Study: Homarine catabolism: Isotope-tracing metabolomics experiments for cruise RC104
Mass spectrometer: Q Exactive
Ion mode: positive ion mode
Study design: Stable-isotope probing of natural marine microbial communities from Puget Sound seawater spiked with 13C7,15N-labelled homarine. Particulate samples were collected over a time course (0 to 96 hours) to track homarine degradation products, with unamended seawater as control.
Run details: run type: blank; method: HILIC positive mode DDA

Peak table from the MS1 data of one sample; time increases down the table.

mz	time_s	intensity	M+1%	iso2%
450.9469	935	8.0e3	-	-
83.0658	935	6.9e3	-	-
470.9375	935	5.4e3	-	-
153.0504	937	8.6e3	-	-
448.9139	937	6.2e3	-	-
308.9899	937	5.4e3	-	-
156.9824	938	1.8e4	-	-
178.0823	938	8.5e3	-	-
134.0963	938	6.4e3	-	-
215.0889	939	1.9e4	-	-
164.0802	939	1.5e4	-	-
147.0076	939	9.0e3	-	-
154.0048	939	8.5e3	-	-
350.9642	939	7.3e3	-	-
229.0719	939	7.2e3	-	-
415.9811	939	6.9e3	-	-
340.9595	939	6.6e3	-	-
288.9999	939	6.6e3	-	-
142.0479	941	1.5e4	-	-
187.1262	941	6.4e3	-	-
331.0103	941	6.3e3	-	-
222.9522	941	5.9e3	-	-
101.0794	941	5.8e3	-	-
74.5311	942	1.1e4	-	-
286.9851	942	8.3e3	-	-
409.9837	942	7.8e3	-	-
119.0357	942	6.2e3	-	-
133.0634	942	5.8e3	-	-
127.0866	944	8.2e3	-	-
164.1058	944	5.2e3	-	-
164.0535	945	1.4e4	-	-
139.0075	945	9.0e3	-	-
103.5515	945	7.1e3	-	-
94.0517	945	5.7e3	-	-
81.5210	947	1.2e4	-	-
137.0559	947	9.8e3	-	-
254.9985	947	9.8e3	-	-
426.9478	947	8.0e3	-	-
74.0930	947	5.6e3	-	-
88.1125	947	5.3e3	-	-
113.0711	948	9.0e3	-	-
224.9871	948	8.3e3	-	-
361.9187	948	7.5e3	-	-
203.9554	948	7.1e3	-	-
156.9824	949	2.0e4	-	-
115.5573	949	1.9e4	-	-
150.0266	949	9.1e3	-	-
136.9707	949	8.4e3	-	-
330.9748	949	8.0e3	-	-
290.2686	949	7.4e3	-	-
188.9231	949	7.1e3	-	-
123.0550	949	6.6e3	-	-
642.8866	949	6.5e3	-	-
96.0529	949	5.7e3	-	-
139.0282	951	1.2e4	-	-
495.8829	951	5.5e3	-	-
259.0079	951	5.3e3	-	-
240.1421	952	6.9e3	-	-
240.0139	952	6.7e3	-	-
123.1123	952	6.2e3	-	-
183.0333	954	8.2e3	-	-
315.0033	954	7.7e3	-	-
164.6116	954	6.9e3	-	-
416.9775	955	9.1e3	-	-
663.8608	955	7.2e3	-	-
133.0971	955	6.9e3	-	-
163.0751	955	6.6e3	-	-
120.0326	955	6.4e3	-	-
169.0469	956	8.5e3	-	-
161.9987	956	7.5e3	-	-
83.0657	956	7.1e3	-	-
359.1382	956	6.7e3	-	-
201.0011	958	1.1e4	-	-
139.0072	958	9.0e3	-	-
453.9736	959	1.3e4	-	-
525.8925	959	8.9e3	-	-
498.9143	959	8.7e3	-	-
181.1625	959	7.1e3	-	-
543.9407	959	6.7e3	-	-
168.0252	959	6.6e3	-	-
132.1019	959	6.2e3	-	-
289.9580	959	5.7e3	-	-
123.0654	961	8.9e3	-	-
141.1133	961	7.0e3	-	-
192.9538	962	6.6e3	-	-
193.1334	962	6.4e3	-	-
384.4024	962	6.3e3	-	-
179.0636	962	6.3e3	-	-
294.9785	962	6.1e3	-	-
154.0048	964	7.1e3	-	-
239.9638	965	1.9e4	-	-
125.0469	965	9.9e3	-	-
111.5410	965	9.0e3	-	-
158.0316	965	7.8e3	-	-
539.8724	965	5.8e3	-	-
524.8962	966	5.5e3	-	-
133.0634	966	5.2e3	-	-
229.1988	968	9.3e3	-	-
502.9139	968	8.3e3	-	-
327.9433	968	7.2e3	-	-
178.0823	968	6.8e3	-	-
451.8929	968	6.8e3	-	-
503.9103	969	8.0e3	-	-
239.9636	970	1.8e4	-	-
101.0794	970	8.9e3	-	-
329.9637	970	7.1e3	-	-
304.9925	970	6.9e3	-	-
245.0244	970	6.3e3	-	-
240.1421	970	6.1e3	-	-
309.9534	970	5.8e3	-	-
186.0164	970	5.8e3	-	-
162.9843	970	5.7e3	-	-
88.0221	970	5.5e3	-	-
319.1145	972	1.2e4	-	-
150.0266	972	7.5e3	-	-
240.9563	972	6.2e3	-	-
104.0494	972	5.4e3	-	-
168.0501	973	1.1e4	-	-
123.3941	973	9.9e3	-	-
663.8602	973	9.4e3	-	-
226.1799	973	7.0e3	-	-
132.1019	973	6.8e3	-	-
165.1465	973	6.1e3	-	-
96.0529	973	5.5e3	-	-
215.0884	975	2.1e4	-	-
142.0477	975	1.3e4	-	-
392.2869	975	1.2e4	-	-
426.9478	975	7.8e3	-	-
355.3677	975	5.3e3	-	-
642.8866	976	7.8e3	-	-
199.0123	976	5.7e3	-	-
406.9162	976	5.6e3	-	-
239.9638	977	2.1e4	-	-
254.9986	977	1.3e4	-	-
62.9824	977	1.1e4	-	-
158.9860	977	8.8e3	-	-
468.9045	977	7.1e3	-	-
669.8650	977	5.2e3	-	-
115.0948	979	9.2e3	-	-
141.1385	979	7.2e3	-	-
112.0952	979	7.1e3	-	-
164.6119	979	6.6e3	-	-
409.9838	980	7.7e3	-	-
257.1526	980	7.3e3	-	-
145.0275	980	7.3e3	-	-
362.9268	980	7.3e3	-	-
242.9955	982	8.9e3	-	-
142.0140	982	6.6e3	-	-
226.0528	982	6.6e3	-	-
452.9271	983	6.8e3	-	-
163.5242	983	6.3e3	-	-
382.9580	985	6.5e3	-	-
164.0802	986	1.4e4	-	-
279.0010	986	1.2e4	-	-
105.0742	986	9.9e3	-	-
647.8830	986	9.4e3	-	-
83.0176	986	7.7e3	-	-
120.0237	986	5.2e3	-	-
160.1443	987	9.1e3	-	-
203.9932	987	8.5e3	-	-
470.9377	987	7.9e3	-	-
100.0508	987	7.6e3	-	-
163.0752	987	7.2e3	-	-
178.1224	987	6.8e3	-	-
145.0970	987	6.7e3	-	-
86.0969	987	5.9e3	-	-
355.3678	987	5.8e3	-	-
123.0553	987	5.8e3	-	-
142.1225	989	7.7e3	-	-
524.8961	989	7.5e3	-	-
98.9887	989	7.3e3	-	-
187.1262	989	6.9e3	-	-
244.1904	989	6.1e3	-	-
154.0048	989	5.8e3	-	-
104.0372	989	5.6e3	-	-
222.1122	989	5.4e3	-	-
221.9866	989	5.2e3	-	-
167.0430	990	9.8e3	-	-
359.1379	990	6.9e3	-	-
101.0794	990	5.6e3	-	-
141.0220	992	9.2e3	-	-
327.9432	992	8.4e3	-	-
258.9544	992	7.8e3	-	-
117.0660	993	6.9e3	-	-
87.0558	993	6.5e3	-	-
138.9687	995	9.1e3	-	-
199.0125	995	7.3e3	-	-
642.8868	995	5.8e3	-	-
115.0601	996	1.4e4	-	-
243.0162	996	8.8e3	-	-
117.1023	996	8.3e3	-	-
290.2685	996	8.2e3	-	-
140.0166	996	8.1e3	-	-
188.9232	996	8.0e3	-	-
299.9807	996	7.2e3	-	-
289.9579	996	6.1e3	-	-
180.9974	997	7.8e3	-	-
178.9625	997	7.1e3	-	-
503.9106	997	7.0e3	-	-
543.9411	997	5.8e3	-	-
288.9998	999	6.6e3	-	-
118.1227	1000	5.7e3	-	-
285.9884	1000	5.6e3	-	-
294.9785	1002	9.8e3	-	-
123.0152	1002	9.0e3	-	-
241.9985	1002	6.3e3	-	-
244.9344	1002	6.1e3	-	-
98.9845	1002	5.9e3	-	-
117.1136	1002	5.6e3	-	-
406.9168	1002	5.4e3	-	-
142.0479	1003	1.6e4	-	-
498.9144	1003	1.2e4	-	-
123.3941	1003	1.1e4	-	-
361.9189	1003	8.6e3	-	-
229.0719	1003	7.8e3	-	-
253.9520	1003	7.7e3	-	-
329.9639	1003	7.6e3	-	-
88.1125	1003	7.0e3	-	-
88.0874	1003	6.5e3	-	-
336.3256	1003	5.9e3	-	-
244.1904	1003	5.5e3	-	-
65.0267	1003	5.2e3	-	-
232.1151	1003	5.2e3	-	-
116.0707	1005	2.3e4	-	-
167.0613	1005	1.3e4	-	-
181.9941	1005	7.7e3	-	-
257.1526	1005	6.6e3	-	-
230.2475	1005	5.3e3	-	-
544.9375	1006	7.1e3	-	-
145.0276	1006	5.3e3	-	-
127.0866	1007	7.0e3	-	-
229.1989	1007	6.5e3	-	-
159.9746	1007	5.2e3	-	-
252.1438	1009	5.7e3	-	-
122.9696	1009	5.2e3	-	-
196.9750	1010	8.5e3	-	-
176.0253	1010	7.5e3	-	-
226.1799	1010	7.1e3	-	-
158.0963	1010	5.2e3	-	-
418.9513	1012	9.7e3	-	-
134.0963	1012	5.8e3	-	-
163.5244	1013	8.0e3	-	-
86.0798	1013	7.5e3	-	-
165.1465	1013	6.5e3	-	-
181.1626	1013	5.7e3	-	-
144.1017	1013	5.5e3	-	-
117.1024	1015	8.2e3	-	-
178.0823	1015	7.8e3	-	-
145.0970	1015	7.7e3	-	-
268.9767	1015	7.2e3	-	-
167.0430	1016	9.5e3	-	-
468.9046	1016	8.9e3	-	-
111.5410	1016	7.5e3	-	-
164.6117	1016	7.1e3	-	-
226.0529	1016	5.9e3	-	-
243.2065	1016	5.9e3	-	-
139.0501	1016	5.2e3	-	-
103.5512	1016	5.2e3	-	-
237.0006	1017	1.6e4	-	-
222.0238	1017	1.3e4	-	-
115.0602	1017	1.1e4	-	-
375.1155	1017	1.1e4	-	-
203.9554	1017	9.3e3	-	-
406.9166	1017	7.5e3	-	-
295.9776	1017	7.4e3	-	-
222.1122	1017	6.2e3	-	-
663.8604	1019	8.1e3	-	-
68.0501	1019	8.0e3	-	-
311.9549	1019	6.6e3	-	-
73.0403	1019	5.6e3	-	-
156.9825	1020	2.5e4	-	-
105.0426	1020	2.2e4	-	-
261.9458	1020	1.2e4	-	-
503.9104	1020	9.9e3	-	-
319.1143	1020	9.7e3	-	-
160.0226	1020	9.4e3	-	-
200.0341	1020	7.1e3	-	-
284.0033	1020	6.7e3	-	-
169.0468	1020	5.6e3	-	-
495.8824	1022	7.1e3	-	-
200.0446	1022	6.9e3	-	-
74.0328	1022	6.8e3	-	-
158.0963	1022	6.3e3	-	-
209.0518	1023	6.0e3	-	-
153.0505	1025	8.5e3	-	-
122.9696	1025	7.8e3	-	-
289.9580	1025	7.8e3	-	-
117.0660	1025	6.7e3	-	-
309.9536	1025	6.6e3	-	-
117.1137	1025	5.8e3	-	-
420.3312	1025	5.6e3	-	-
396.3942	1026	9.3e3	-	-
229.1988	1026	8.8e3	-	-
199.1691	1026	8.5e3	-	-
203.0064	1026	8.4e3	-	-
358.2007	1026	7.6e3	-	-
354.9774	1026	6.9e3	-	-
168.0252	1026	5.4e3	-	-
345.9154	1028	8.3e3	-	-
253.9520	1028	8.1e3	-	-
224.9871	1028	8.0e3	-	-
525.8928	1028	7.5e3	-	-
193.1334	1028	5.6e3	-	-
142.0479	1029	1.3e4	-	-
243.0162	1029	8.0e3	-	-
426.9478	1029	7.4e3	-	-
115.0948	1029	6.6e3	-	-
137.0559	1029	6.3e3	-	-
269.9737	1030	9.0e3	-	-
127.0866	1030	8.1e3	-	-
642.8869	1030	7.5e3	-	-
140.0816	1030	5.9e3	-	-
91.5428	1032	1.2e4	-	-
101.0349	1032	9.0e3	-	-
164.6118	1032	7.7e3	-	-
89.0795	1032	5.5e3	-	-
96.0529	1033	7.5e3	-	-
112.0507	1033	6.8e3	-	-
165.0302	1033	6.6e3	-	-
409.9837	1035	6.7e3	-	-
142.1225	1035	5.7e3	-	-
228.0188	1035	5.6e3	-	-
226.0238	1035	5.2e3	-	-
86.0799	1036	6.8e3	-	-
112.0871	1037	7.9e3	-	-
141.0220	1037	7.9e3	-	-
175.1228	1039	6.8e3	-	-
309.9535	1039	6.0e3	-	-
74.0328	1039	5.8e3	-	-
280.9985	1039	5.4e3	-	-
669.8652	1039	5.2e3	-	-
101.0280	1040	8.4e3	-	-
259.0079	1040	7.6e3	-	-
98.9845	1040	7.2e3	-	-
747.8294	1040	6.6e3	-	-
374.9616	1040	5.5e3	-	-
200.0446	1040	5.4e3	-	-
164.0336	1042	8.1e3	-	-
158.0963	1042	6.8e3	-	-
226.1798	1042	6.3e3	-	-
180.9974	1042	6.1e3	-	-
414.9444	1042	5.3e3	-	-
186.0164	1042	5.2e3	-	-
123.3941	1043	1.3e4	-	-
274.2736	1043	1.1e4	-	-
164.6117	1043	7.6e3	-	-
222.1122	1043	6.1e3	-	-
162.9843	1043	5.3e3	-	-
156.9825	1044	2.3e4	-	-
142.0478	1044	1.5e4	-	-
119.0358	1044	7.2e3	-	-
88.0874	1044	6.7e3	-	-
154.0048	1044	6.7e3	-	-
642.8865	1044	5.8e3	-	-
470.9376	1046	7.6e3	-	-
178.1225	1047	8.4e3	-	-
543.9407	1047	6.5e3	-	-
145.0275	1047	5.9e3	-	-
426.9478	1047	5.6e3	-	-
192.9538	1047	5.6e3	-	-
244.1903	1047	5.6e3	-	-
272.1423	1049	2.1e4	-	-
132.1019	1049	8.0e3	-	-
290.2685	1049	7.9e3	-	-
324.9674	1049	7.3e3	-	-
209.0517	1049	7.0e3	-	-
244.9342	1049	6.8e3	-	-
359.1381	1050	9.5e3	-	-
112.0952	1050	7.3e3	-	-
243.2063	1050	5.8e3	-	-
179.0102	1050	5.7e3	-	-
86.0969	1050	5.5e3	-	-
416.9775	1053	8.5e3	-	-
68.0501	1053	8.1e3	-	-
110.0603	1053	6.7e3	-	-
245.9683	1053	6.4e3	-	-
221.9865	1053	6.4e3	-	-
165.1465	1055	6.9e3	-	-
198.1276	1056	8.5e3	-	-
147.0076	1056	8.3e3	-	-
286.9851	1056	8.0e3	-	-
100.0508	1056	7.6e3	-	-
362.9268	1056	7.4e3	-	-
142.1225	1056	7.2e3	-	-
161.9987	1056	5.6e3	-	-
186.9438	1057	1.3e4	-	-
103.0869	1057	1.2e4	-	-
150.0266	1057	9.8e3	-	-
329.9783	1057	8.1e3	-	-
241.9986	1057	7.7e3	-	-
284.0033	1057	7.6e3	-	-
88.1125	1057	7.0e3	-	-
518.8918	1057	6.7e3	-	-
74.0327	1057	6.0e3	-	-
106.0528	1059	7.7e3	-	-
123.0549	1059	5.7e3	-	-
73.0766	1059	5.5e3	-	-
123.3941	1060	1.1e4	-	-
524.8963	1060	9.2e3	-	-
409.9837	1060	8.6e3	-	-
